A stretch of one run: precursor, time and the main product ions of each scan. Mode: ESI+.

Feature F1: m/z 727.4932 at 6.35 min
189.1117	694
195.1147	680
195.9581	583
223.1445	999
237.1618	777
239.1707	680
261.1585	638
266.1681	624
273.0146	610
281.1930	610
318.2059	638
364.3066	638
366.2163	694
367.2216	652
372.1710	833
407.1062	652
439.1883	624
446.9870	583
487.0044	874
498.0607	680
587.2120	735
721.7385	638

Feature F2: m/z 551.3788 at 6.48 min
98.0988	167
100.0766	285
111.0985	156
112.1162	156
121.1010	156
154.0039	174
177.1626	999
178.1243	191
178.1639	167
182.1340	153
194.1896	576
195.1949	187
242.0197	167
259.1097	156
276.2278	684
276.2696	156
287.1466	319
335.1798	167
370.2410	163
383.2213	174
405.8771	177
508.2477	174

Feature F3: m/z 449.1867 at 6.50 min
93.0653	97
159.1145	91
160.1330	107
161.1304	113
171.1181	101
221.1861	188
229.0511	89
273.1526	101
275.1234	93
277.2205	93
294.9025	99
299.0735	103
308.9012	89
309.2167	259
309.2581	133
318.0992	95
319.2300	146
355.9438	91
369.2401	999
370.2433	412
401.2437	99
435.2426	91

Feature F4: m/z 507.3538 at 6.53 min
134.9074	364
141.0987	356
157.0473	347
161.1597	347
162.1365	381
165.1640	440
185.0849	525
195.0311	372
215.0560	390
219.9287	356
231.0979	381
235.1277	339
236.1021	364
239.1766	356
305.1310	390
320.1898	440
369.2431	999
385.1960	415
401.1279	347
447.2163	364
449.2602	508
467.6963	508

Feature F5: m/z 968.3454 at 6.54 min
158.1067	116
225.1618	126
243.1703	131
281.1839	110
297.2346	110
298.2140	213
381.1984	128
423.2137	222
424.2137	121
427.1114	168
428.1146	129
477.2794	128
479.2563	97
483.2373	90
491.1111	100
551.1246	347
611.1443	274
612.1620	155
691.0780	520
692.0768	332
693.0704	999
694.0806	367

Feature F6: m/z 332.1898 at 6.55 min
117.8575	375
126.8947	382
167.9822	429
192.1088	398
199.1461	570
201.1635	476
207.8639	406
214.1727	788
218.1026	437
221.0876	461
230.7593	437
235.0637	375
242.9564	414
269.2289	999
270.2289	375
276.1082	382
278.0166	382
297.1988	484
315.2268	382
323.2211	429
327.0650	382
327.6989	422

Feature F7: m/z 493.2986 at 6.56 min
157.0999	244
173.1394	239
188.0494	999
213.0469	258
222.1454	263
255.0859	244
274.1501	283
341.1237	356
341.2077	507
342.2111	273
343.1284	239
350.8477	258
369.2361	931
370.2373	307
371.2362	292
393.1800	370
417.7938	244
449.2986	244
473.1708	239
475.2575	365
476.2792	302
490.3150	244

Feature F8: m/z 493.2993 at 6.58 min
69.9800	550
119.0860	391
150.8931	450
157.0504	716
171.0220	350
188.0509	350
213.0470	383
221.1895	416
259.1182	375
267.0801	525
298.2139	591
333.1660	416
341.2072	999
342.2065	491
343.2116	391
365.1888	350
369.2399	500
387.2072	366
393.1893	400
475.2646	758
476.2806	383
491.2556	824

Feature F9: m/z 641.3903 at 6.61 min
152.0049	11
154.8029	11
202.1186	11
258.0186	12
317.0879	12
332.1740	999
333.1767	218
334.1714	273
334.6820	16
335.1736	90
338.1246	10
363.2697	10
374.4624	11
560.4689	11
581.7446	12
639.4119	38

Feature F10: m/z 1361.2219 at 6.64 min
300.2032	29
334.1789	30
363.1891	38
409.1051	50
410.1070	34
427.1135	67
469.1198	32
479.2684	32
487.1277	48
551.1283	99
552.1254	52
569.1395	31
611.1461	544
612.1533	88
613.1631	29
631.0977	28
691.0729	999
692.0773	328
693.0712	886
694.0723	331
695.0859	69
1359.1721	67

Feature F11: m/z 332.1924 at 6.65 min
332.1764	999

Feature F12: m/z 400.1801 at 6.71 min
94.0586	88
108.9939	77
151.1447	90
171.0346	93
175.1511	79
229.0779	100
255.8235	68
282.0397	86
297.9349	93
307.1646	84
313.8743	113
319.2180	82
332.1017	77
332.1736	999
333.1751	158
334.1727	312
335.1732	208
359.7085	95
361.2277	68
365.3135	74
371.2110	68
379.9052	79

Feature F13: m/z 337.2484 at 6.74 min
79.9402	24
97.0667	30
102.1357	23
121.0048	27
134.0625	29
145.0962	25
173.0109	27
192.1757	29
207.0970	81
232.1186	27
258.2649	25
278.2419	24
283.6968	28
290.1397	24
292.0618	28
292.9026	32
314.9438	24
318.2125	25
334.1704	128
335.1156	29
335.1745	999
335.2568	26

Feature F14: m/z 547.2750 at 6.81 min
131.0082	66
143.0309	58
151.1449	58
221.1907	88
235.1299	73
241.0996	74
260.1398	63
289.1373	69
297.2120	94
312.1773	80
327.1189	78
332.1688	63
339.1749	87
340.1835	58
341.2077	436
342.2110	87
380.1716	57
461.2527	391
462.2519	89
479.2592	999
480.2602	82
481.2663	115

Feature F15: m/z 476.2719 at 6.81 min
123.0795	68
139.0751	58
143.0305	82
188.0510	94
221.1897	383
222.1947	148
240.0551	47
253.0700	78
319.2303	80
335.1268	97
341.2076	999
342.2112	219
357.1716	62
375.1815	66
379.1703	259
418.1844	58
439.2675	500
440.2730	254
461.2485	753
462.2542	131
473.3433	91
474.3389	61

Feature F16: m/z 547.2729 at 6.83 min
108.8655	91
109.0650	84
165.0189	93
185.1370	84
198.9035	84
235.1333	221
249.1011	91
332.1718	194
333.1740	132
334.1629	87
339.1917	121
341.2088	538
342.2130	139
353.2164	93
379.1734	135
398.1411	103
461.2482	292
479.2601	999
480.2704	283
481.2698	194
482.2147	84
501.2298	110

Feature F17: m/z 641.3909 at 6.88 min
332.1759	999
332.7828	38
333.1782	357
334.1729	457
335.1743	95

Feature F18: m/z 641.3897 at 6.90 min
332.1750	999
332.7774	28
333.1775	358
334.1721	433
335.1736	102

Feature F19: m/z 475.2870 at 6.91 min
109.0997	205
203.1893	220
205.0804	291
221.1883	382
243.0300	229
248.0577	205
249.2159	210
253.0736	225
254.0819	215
255.2504	205
299.2620	291
330.7784	406
333.1974	258
336.8881	210
340.8930	205
341.2064	999
375.1785	244
439.2734	531
455.2802	210
461.2438	492
471.9361	249
473.3396	813

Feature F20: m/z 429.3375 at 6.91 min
149.9286	60
178.8289	56
213.0636	64
226.7697	52
226.9466	66
245.1478	64
272.1527	67
278.9457	52
281.2242	76
284.0383	55
285.1195	52
300.8653	57
308.8374	52
332.1721	999
333.1756	242
334.1667	119
354.4236	50
372.1121	56
375.1168	77
391.1677	76
411.1792	64
412.3545	59

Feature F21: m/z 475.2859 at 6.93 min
140.9875	231
141.0442	211
143.0291	187
163.1492	191
167.0725	175
181.0988	179
203.0620	199
205.0807	183
219.0086	219
240.0542	175
261.0423	199
275.0835	195
286.0820	215
290.1023	179
341.2089	695
379.1684	557
395.1288	244
395.1584	199
448.0289	179
453.1920	272
461.2477	557
473.3408	999

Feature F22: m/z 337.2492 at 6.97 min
68.9447	46
128.0587	47
140.0085	49
141.0585	58
166.8669	59
174.9143	60
175.0538	59
187.1487	64
206.1312	62
207.0966	49
208.1049	47
228.1452	79
241.2930	52
250.8752	59
269.1736	54
297.9695	47
314.7073	51
322.2411	52
334.1678	253
335.0684	49
335.1736	999

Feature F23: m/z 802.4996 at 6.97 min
81.9008	37
157.0449	84
207.0524	37
288.8293	38
332.1754	259
333.1792	39
334.1709	36
337.0790	36
341.2051	140
348.1534	37
375.1178	37
409.8293	41
449.3700	46
475.2616	221
476.2716	60
493.1021	40
493.1772	37
493.2762	999
494.2776	283
494.5733	57
495.2838	72
588.0173	44

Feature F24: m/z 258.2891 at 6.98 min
109.0626	704
117.0076	343
123.1138	331
158.9965	757
159.9844	307
163.0808	325
172.1011	361
177.0092	857
179.1460	349
190.0708	331
195.0189	532
197.0154	485
214.1021	337
218.1319	337
221.1614	361
221.1892	999
239.0237	514
239.1060	621
247.9205	390
248.0898	485
256.2621	443
256.2979	443

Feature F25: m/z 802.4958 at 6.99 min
157.0439	48
158.0492	29
182.0001	36
272.2356	34
314.6791	32
332.1760	98
341.2066	188
342.2085	61
359.2179	58
362.9135	42
442.7492	40
475.2639	169
476.2657	44
492.3069	30
492.3996	34
493.2767	999
494.2798	302
495.2824	82
495.5654	51
724.7303	32
734.8498	35
800.5227	31

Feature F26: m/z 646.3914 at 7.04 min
107.0783	16
131.0948	17
142.8776	16
257.7632	16
269.0365	19
298.2102	19
316.1746	21
324.2095	17
332.1002	16
332.1735	703
333.1763	349
334.1716	999
334.9186	19
335.1305	20
335.1736	331
336.1760	59
337.1010	19
368.8529	20
401.1960	18
422.2238	17
441.8953	16
629.2648	20

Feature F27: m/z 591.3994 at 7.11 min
119.8997	39
125.0295	38
133.0989	32
145.1027	39
180.0454	31
189.1365	35
197.0408	33
225.9202	35
226.0848	32
237.0854	33
253.0999	34
262.1858	39
282.1841	39
300.1891	41
315.1633	999
316.1636	310
317.1660	37
319.1557	44
333.1736	128
337.1562	38
351.1799	46
493.2708	57

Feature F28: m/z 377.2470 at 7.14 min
116.8527	116
138.0840	137
157.9066	167
210.0072	122
221.1849	128
223.0332	131
259.9664	134
269.8566	152
286.1059	137
292.7292	116
293.1141	140
299.1976	999
300.2014	191
311.2565	137
315.1633	212
318.0247	131
330.1193	173
337.1339	149
339.1845	119
346.0843	122
355.3582	167
375.2230	256

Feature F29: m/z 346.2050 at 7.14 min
120.0871	542
144.9382	518
145.0988	604
157.0973	604
173.1158	469
176.1300	728
187.1868	691
194.1095	555
196.1224	814
209.1255	715
231.1780	555
236.0839	493
237.1433	542
244.1429	506
269.2716	530
278.2289	481
299.1802	814
302.8961	481
315.1633	999
329.2370	506
330.1209	641
330.2471	542

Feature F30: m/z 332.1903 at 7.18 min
99.8672	999
129.0741	521
150.0845	605
151.0272	605
177.1694	605
181.0076	633
181.9837	830
182.7847	563
190.0074	619
201.1744	563
230.9706	619
251.2060	563
252.1153	619
253.8090	746
263.9736	549
265.0742	619
278.1155	605
302.1513	873
305.1582	535
306.1293	633
321.8656	633
330.2541	577

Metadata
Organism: Cyanobacteria
Mass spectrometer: maXis
Preparation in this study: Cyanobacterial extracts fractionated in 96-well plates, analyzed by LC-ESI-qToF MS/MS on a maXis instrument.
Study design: A library of chromatographic fractions from cyanobacteria collections was profiled by LC-MS/MS for molecular networking and natural product discovery. Runs are plate-well fractions plus DMSO and solvent blanks; no treatment comparison is designed.
Method: LC-ESI-qToF MS/MS, maXis
Title: Cyanobacteria
Repository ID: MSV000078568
